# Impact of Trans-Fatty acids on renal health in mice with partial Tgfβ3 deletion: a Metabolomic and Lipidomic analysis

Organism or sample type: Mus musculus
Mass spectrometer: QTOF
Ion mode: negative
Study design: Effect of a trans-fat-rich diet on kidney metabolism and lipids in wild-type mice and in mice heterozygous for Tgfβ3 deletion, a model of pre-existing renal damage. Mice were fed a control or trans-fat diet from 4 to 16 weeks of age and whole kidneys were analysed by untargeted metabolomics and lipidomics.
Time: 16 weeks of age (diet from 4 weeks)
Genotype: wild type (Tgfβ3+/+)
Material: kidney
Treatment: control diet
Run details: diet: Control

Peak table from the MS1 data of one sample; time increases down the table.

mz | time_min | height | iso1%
385.981 | 31.01 | 3.4e3 | -
418.848 | 31.01 | 1.2e3 | -
299.935 | 31.03 | 2.9e3 | -
233.930 | 31.03 | 1.1e3 | -
258.932 | 31.04 | 1.7e3 | -
363.926 | 31.04 | 1.2e3 | -
121.029 | 31.04 | 1.1e3 | -
305.877 | 31.04 | 1.1e3 | -
188.947 | 31.06 | 1.8e3 | -
205.983 | 31.06 | 1.1e3 | -
257.921 | 31.08 | 1.5e3 | -
305.914 | 31.08 | 1.2e3 | -
591.769 | 31.08 | 1.2e3 | -
181.992 | 31.08 | 1.2e3 | -
365.889 | 31.08 | 1.2e3 | -
521.991 | 31.09 | 2.2e3 | -
122.976 | 31.09 | 1.3e3 | -
276.897 | 31.09 | 1.3e3 | -
267.934 | 31.11 | 1.3e3 | -
444.012 | 31.11 | 1.1e3 | -
390.875 | 31.13 | 1.1e3 | -
731.050 | 31.13 | 1.0e3 | -
384.862 | 31.14 | 1.0e3 | -
178.954 | 31.16 | 1.5e3 | -
112.932 | 31.16 | 1.2e3 | -
256.934 | 31.18 | 1.8e3 | -
154.898 | 31.18 | 1.0e3 | -
337.869 | 31.21 | 1.3e3 | -
84.939 | 31.21 | 1.1e3 | -
148.938 | 31.21 | 1.1e3 | -
278.908 | 31.21 | 1.0e3 | -
550.799 | 31.23 | 1.1e3 | -
195.948 | 31.23 | 1.1e3 | -
190.977 | 31.24 | 1.2e3 | -
384.935 | 31.24 | 1.0e3 | -
152.980 | 31.26 | 1.0e3 | -
166.922 | 31.28 | 1.2e3 | -
722.952 | 31.28 | 1.0e3 | -
938.935 | 31.29 | 1.3e3 | -
258.982 | 31.29 | 1.0e3 | -
185.924 | 31.31 | 1.0e3 | -
157.931 | 31.33 | 1.1e3 | -
225.897 | 31.33 | 1.1e3 | -
294.953 | 31.33 | 1.1e3 | -
305.862 | 31.34 | 2.0e3 | -
900.950 | 31.34 | 1.2e3 | -
831.950 | 31.34 | 1.1e3 | -
297.901 | 31.36 | 1.0e3 | -
337.865 | 31.38 | 1.6e3 | -
116.986 | 31.38 | 1.3e3 | -
888.117 | 31.38 | 1.3e3 | -
511.822 | 31.38 | 1.2e3 | -
622.771 | 31.38 | 1.0e3 | -
200.986 | 31.39 | 1.1e3 | -
166.866 | 31.39 | 1.0e3 | -
209.927 | 31.41 | 2.0e3 | -
170.871 | 31.43 | 2.4e3 | -
122.895 | 31.43 | 1.3e3 | -
204.955 | 31.43 | 1.3e3 | -
290.930 | 31.43 | 1.2e3 | -
233.945 | 31.43 | 1.2e3 | -
236.927 | 31.43 | 1.2e3 | -
311.961 | 31.43 | 1.1e3 | -
224.986 | 31.43 | 1.0e3 | -
421.840 | 31.44 | 1.6e3 | -
404.862 | 31.44 | 1.2e3 | -
232.893 | 31.44 | 1.2e3 | -
235.999 | 31.46 | 2.3e3 | -
681.057 | 31.46 | 1.2e3 | -
148.949 | 31.46 | 1.1e3 | -
171.875 | 31.48 | 1.1e3 | -
439.816 | 31.48 | 1.0e3 | -
688.952 | 31.49 | 1.6e3 | -
294.885 | 31.49 | 1.3e3 | -
262.912 | 31.49 | 1.1e3 | -
224.908 | 31.49 | 1.1e3 | -
1027.127 | 31.49 | 1.1e3 | -
392.880 | 31.51 | 1.2e3 | -
266.151 | 31.51 | 1.1e3 | -
367.902 | 31.51 | 1.0e3 | -
207.921 | 31.53 | 1.7e3 | -
204.891 | 31.53 | 1.1e3 | -
105.014 | 31.54 | 1.3e3 | -
219.966 | 31.56 | 2.1e3 | -
129.976 | 31.56 | 1.3e3 | -
489.827 | 31.56 | 1.1e3 | -
116.928 | 31.58 | 1.5e3 | -
792.953 | 31.58 | 1.0e3 | -
204.954 | 31.59 | 1.4e3 | -
119.932 | 31.59 | 1.4e3 | -
225.915 | 31.59 | 1.3e3 | -
194.951 | 31.59 | 1.2e3 | -
148.954 | 31.59 | 1.2e3 | -
152.979 | 31.59 | 1.1e3 | -
457.786 | 31.59 | 1.1e3 | -
308.860 | 31.61 | 1.6e3 | -
602.792 | 31.61 | 1.1e3 | -
412.894 | 31.61 | 1.1e3 | -
337.205 | 31.63 | 1.2e3 | -
670.777 | 31.63 | 1.0e3 | -
573.790 | 31.63 | 1.0e3 | -
552.794 | 31.63 | 1.0e3 | -
180.914 | 31.64 | 2.6e3 | -
236.952 | 31.64 | 2.5e3 | -
181.992 | 31.64 | 1.3e3 | -
301.932 | 31.66 | 1.5e3 | -
352.924 | 31.66 | 1.2e3 | -
390.874 | 31.66 | 1.0e3 | -
128.900 | 31.68 | 1.0e3 | -
1049.933 | 31.68 | 1.0e3 | -
248.883 | 31.69 | 1.6e3 | -
505.803 | 31.69 | 1.4e3 | -
774.949 | 31.69 | 1.1e3 | -
788.944 | 31.71 | 2.0e3 | -
404.856 | 31.71 | 1.2e3 | -
293.877 | 31.71 | 1.1e3 | -
484.828 | 31.71 | 1.0e3 | -
465.918 | 31.71 | 1.0e3 | -
255.939 | 31.71 | 1.0e3 | -
295.991 | 31.73 | 1.6e3 | -
229.917 | 31.73 | 1.3e3 | -
137.873 | 31.73 | 1.1e3 | -
365.889 | 31.73 | 1.1e3 | -
164.837 | 31.74 | 1.1e3 | -
451.970 | 31.74 | 1.1e3 | -
180.913 | 31.76 | 2.1e3 | -
195.947 | 31.76 | 1.1e3 | -
188.946 | 31.78 | 1.7e3 | -
123.005 | 31.78 | 1.6e3 | -
804.069 | 31.78 | 1.5e3 | -
98.939 | 31.78 | 1.3e3 | -
166.994 | 31.79 | 2.6e3 | -
878.087 | 31.79 | 1.4e3 | -
880.085 | 31.79 | 1.2e3 | -
155.988 | 31.79 | 1.2e3 | -
670.029 | 31.79 | 1.2e3 | -
772.948 | 31.79 | 1.1e3 | -
232.892 | 31.79 | 1.1e3 | -
533.020 | 31.81 | 1.6e3 | -
112.932 | 31.81 | 1.1e3 | -
166.866 | 31.81 | 1.0e3 | -
681.057 | 31.83 | 1.1e3 | -
194.950 | 31.83 | 1.0e3 | -
337.869 | 31.86 | 1.1e3 | -
297.901 | 31.86 | 1.1e3 | -
151.891 | 31.89 | 1.9e3 | -
178.953 | 31.89 | 1.6e3 | -
116.928 | 31.91 | 1.0e3 | -
404.855 | 31.93 | 1.2e3 | -
236.928 | 31.93 | 1.2e3 | -
185.926 | 31.94 | 1.1e3 | -
393.172 | 31.94 | 1.1e3 | -
116.986 | 31.98 | 1.2e3 | -
305.878 | 31.98 | 1.0e3 | -
446.905 | 31.99 | 1.0e3 | -
219.951 | 32.03 | 1.7e3 | -
889.118 | 32.04 | 1.1e3 | -
800.118 | 32.04 | 1.1e3 | -
222.950 | 32.09 | 2.0e3 | -
233.930 | 32.11 | 1.0e3 | -
316.948 | 32.13 | 2.7e3 | -
384.935 | 32.13 | 1.8e3 | -
226.966 | 32.14 | 2.2e3 | -
439.889 | 32.14 | 1.2e3 | -
393.894 | 32.16 | 1.4e3 | -
326.877 | 32.16 | 1.1e3 | -
371.901 | 32.16 | 1.1e3 | -
466.875 | 32.19 | 1.0e3 | -
250.145 | 32.21 | 1.1e3 | -
530.866 | 32.23 | 1.4e3 | -
678.794 | 32.24 | 1.7e3 | -
452.921 | 32.24 | 1.1e3 | -
136.894 | 32.24 | 1.1e3 | -
330.897 | 32.26 | 2.3e3 | -
666.836 | 32.26 | 1.2e3 | -
260.916 | 32.28 | 2.5e3 | -
398.886 | 32.28 | 1.9e3 | -
598.851 | 32.28 | 1.4e3 | -
339.859 | 32.28 | 1.2e3 | -
464.878 | 32.29 | 1.6e3 | -
219.952 | 32.31 | 1.7e3 | -
520.909 | 32.31 | 1.2e3 | -
88.945 | 32.33 | 1.3e3 | -
744.779 | 32.33 | 1.2e3 | -
532.865 | 32.33 | 1.1e3 | -
325.904 | 32.34 | 1.8e3 | -
746.780 | 32.34 | 1.2e3 | -
214.913 | 32.36 | 1.2e3 | -
676.792 | 32.38 | 1.6e3 | -
612.806 | 32.38 | 1.3e3 | -
680.791 | 32.39 | 1.3e3 | -
196.921 | 32.39 | 1.2e3 | -
194.924 | 32.41 | 3.5e3 | -
544.819 | 32.41 | 1.7e3 | -
132.935 | 32.41 | 1.3e3 | -
475.837 | 32.41 | 1.1e3 | -
660.817 | 32.41 | 1.0e3 | -
326.877 | 32.43 | 1.9e3 | -
478.828 | 32.43 | 1.5e3 | -
378.919 | 32.44 | 1.7e3 | -
